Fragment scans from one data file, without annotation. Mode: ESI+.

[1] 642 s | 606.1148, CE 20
183.0630: 13
242.1972: 18
252.0182: 60
268.8403: 16
270.0290: 30
274.7369: 19
294.0292: 70
295.0492: 96
312.0401: 22
322.0241: 17
328.7141: 16
350.0182: 36
351.0400: 88
362.0672: 18
373.0605: 58
410.0407: 66
411.0610: 68
429.0707: 22
429.1451: 18
430.0818: 1000
430.1490: 49
435.4141: 17
448.0908: 25
468.4653: 19
550.2897: 18
603.6927: 18

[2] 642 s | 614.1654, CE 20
170.0326: 16
177.0545: 70
178.2271: 31
185.1155: 12
248.0165: 13
322.9031: 20
383.1880: 18
419.1127: 1000
429.0618: 113
437.1224: 41
487.4482: 19
541.9694: 19

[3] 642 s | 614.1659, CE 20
78.9509: 37
177.0553: 63
205.1774: 37
270.7230: 39
357.7804: 36
361.2786: 39
364.0236: 72
409.9515: 36
410.1522: 40
419.1135: 1000
420.0331: 99
429.0603: 156
453.2084: 37
536.1005: 49
563.8537: 41

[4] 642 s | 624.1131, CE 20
69.9541: 11
102.0863: 18
159.1616: 11
177.0543: 75
216.2367: 15
234.0058: 23
251.9806: 22
252.0179: 68
269.9912: 54
309.0394: 28
336.0123: 20
342.0623: 16
354.0285: 56
372.0400: 104
402.1891: 34
403.0848: 20
425.0743: 47
429.0606: 1000
442.3488: 17
443.0862: 25
448.1545: 16
467.0867: 42

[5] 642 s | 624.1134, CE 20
55.9205: 19
86.9462: 15
126.0326: 22
152.1450: 20
155.1765: 21
177.0545: 65
182.2363: 20
192.1752: 13
216.2021: 21
251.9807: 26
252.0176: 70
252.0407: 22
269.9907: 107
270.0286: 27
274.0678: 21
309.0401: 28
354.0295: 61
372.0396: 103
395.1775: 18
399.4637: 20
402.1873: 21
425.0775: 33
429.0607: 1000
443.0854: 34
448.0558: 36
463.5374: 20
464.7360: 23
467.0862: 32

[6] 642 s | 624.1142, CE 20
87.1015: 10
133.0637: 18
175.9635: 18
177.0546: 67
205.9591: 18
236.2493: 18
248.0462: 16
252.0179: 50
261.2128: 17
269.9908: 61
270.0283: 45
309.0388: 18
351.7377: 17
354.0288: 57
372.0392: 69
401.3619: 18
425.0754: 42
429.0605: 1000
443.0870: 30
467.0845: 25
516.3706: 21

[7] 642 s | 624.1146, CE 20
59.9086: 18
67.0727: 20
87.1159: 33
116.8425: 34
154.0227: 19
173.9712: 39
177.0548: 159
214.7825: 19
237.0484: 34
252.0185: 69
269.9903: 62
271.7362: 31
271.7513: 23
307.8881: 43
354.0285: 74
372.0397: 53
377.0909: 34
402.1902: 86
425.0778: 39
429.0606: 1000
448.0288: 38
448.0886: 29
518.8617: 22
537.4257: 34
563.0627: 36

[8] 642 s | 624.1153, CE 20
93.0058: 35
106.9128: 18
111.9487: 27
122.9582: 20
155.9496: 32
159.0659: 30
177.0546: 63
178.8402: 33
252.0182: 96
269.9908: 58
270.0285: 39
309.0401: 43
344.2899: 32
354.0302: 52
372.0400: 100
378.6590: 32
429.0280: 49
429.0613: 1000
539.4073: 30

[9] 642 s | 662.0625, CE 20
78.0274: 18
114.8922: 18
151.8670: 22
177.0549: 40
177.8132: 21
178.2281: 78
335.6660: 21
357.0414: 22
366.3842: 23
393.1985: 22
393.8807: 21
427.9789: 21
467.0085: 1000
485.0193: 310
486.1060: 24
542.0412: 79
619.6691: 22
643.6509: 21
662.0587: 101

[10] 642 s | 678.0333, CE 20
60.0774: 14
79.8864: 17
87.0677: 21
89.9569: 19
99.9844: 19
103.1391: 22
121.1058: 15
123.8834: 22
177.0546: 45
183.7844: 20
337.7486: 20
368.9001: 21
380.9689: 50
445.0572: 22
448.8993: 23
482.9805: 1000
499.9825: 30
500.9911: 272
572.4730: 22
602.9988: 22
664.4452: 24

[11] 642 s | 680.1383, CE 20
123.9328: 20
124.8670: 19
129.8739: 21
172.8705: 10
177.0547: 106
180.8708: 12
181.7778: 21
182.0320: 10
274.0684: 45
296.0507: 22
300.3091: 12
309.0260: 30
320.1521: 17
326.0536: 32
372.0387: 22
410.0552: 106
428.0651: 68
429.0605: 149
484.9810: 145
485.0870: 1000
502.9903: 101
503.0983: 40
521.0016: 25

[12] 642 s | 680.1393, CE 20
80.0509: 25
85.0260: 25
177.0546: 83
255.9116: 26
274.0685: 27
291.0298: 31
302.9311: 25
326.0561: 25
364.9594: 26
365.0654: 41
372.0414: 30
382.9682: 29
401.1962: 23
410.0549: 96
415.0672: 26
428.0663: 47
429.0615: 153
446.0723: 25
467.3841: 26
484.9796: 152
485.0870: 1000
502.9933: 130
503.0973: 29
521.0054: 27
554.2273: 23
572.4387: 28
632.8396: 23
637.8961: 25

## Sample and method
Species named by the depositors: Homo sapiens
Dataset: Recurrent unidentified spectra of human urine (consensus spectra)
